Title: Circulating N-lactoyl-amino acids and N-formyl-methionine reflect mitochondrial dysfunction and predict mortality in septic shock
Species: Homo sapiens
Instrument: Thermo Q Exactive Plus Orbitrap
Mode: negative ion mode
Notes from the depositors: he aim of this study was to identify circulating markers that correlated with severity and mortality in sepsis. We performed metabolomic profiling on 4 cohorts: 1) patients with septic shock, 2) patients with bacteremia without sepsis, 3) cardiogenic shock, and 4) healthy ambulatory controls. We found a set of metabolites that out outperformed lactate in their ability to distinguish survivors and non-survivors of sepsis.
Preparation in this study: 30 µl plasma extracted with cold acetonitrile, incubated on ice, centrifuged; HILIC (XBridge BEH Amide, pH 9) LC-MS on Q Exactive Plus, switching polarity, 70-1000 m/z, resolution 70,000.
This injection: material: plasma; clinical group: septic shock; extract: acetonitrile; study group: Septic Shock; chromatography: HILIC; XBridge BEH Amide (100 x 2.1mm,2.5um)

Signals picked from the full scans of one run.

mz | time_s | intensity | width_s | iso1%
512.269 | 104 | 4.1e5 | 6 | 31
552.331 | 104 | 1.2e5 | 5 | -
256.629 | 104 | 1.2e5 | 5 | -
219.907 | 104 | 1.0e5 | 9 | -
478.295 | 104 | 9.5e4 | 5 | -
103.957 | 104 | 7.2e4 | 7 | -
657.332 | 104 | 6.4e4 | 5 | -
92.025 | 104 | 6.1e4 | 10 | -
221.905 | 104 | 5.3e4 | 7 | -
243.899 | 105 | 5.7e5 | 6 | -
132.868 | 105 | 3.6e5 | 8 | -
161.914 | 105 | 2.6e5 | 10 | -
245.895 | 105 | 2.2e5 | 6 | -
134.865 | 105 | 2.0e5 | 8 | -
136.863 | 105 | 1.0e5 | 8 | -
605.333 | 105 | 8.7e4 | 6 | -
162.940 | 105 | 8.7e4 | 6 | -
410.121 | 105 | 8.3e4 | 17 | -
398.124 | 105 | 4.8e4 | 5 | -
847.583 | 105 | 3.7e4 | 8 | -
233.155 | 105 | 3.2e4 | 47 | -
426.214 | 106 | 1.8e5 | 10 | 23
394.056 | 106 | 1.4e5 | 14 | -
249.059 | 106 | 8.8e4 | 19 | -
214.033 | 106 | 7.6e4 | 8 | -
512.323 | 106 | 6.1e4 | 10 | -
452.279 | 106 | 6.0e4 | 6 | -
500.148 | 106 | 5.2e4 | 7 | -
101.981 | 106 | 4.3e4 | 13 | -
191.056 | 106 | 3.6e4 | 6 | -
231.048 | 106 | 3.5e4 | 13 | -
489.261 | 107 | 5.8e5 | 13 | 29
583.268 | 107 | 1.7e5 | 8 | 25
245.139 | 107 | 6.1e4 | 13 | -
306.076 | 107 | 4.1e4 | 10 | -
516.173 | 107 | 3.4e4 | 6 | -
263.023 | 108 | 6.1e5 | 14 | 10
599.242 | 108 | 4.7e4 | 6 | -
454.181 | 108 | 3.9e4 | 7 | -
169.048 | 108 | 3.7e4 | 11 | -
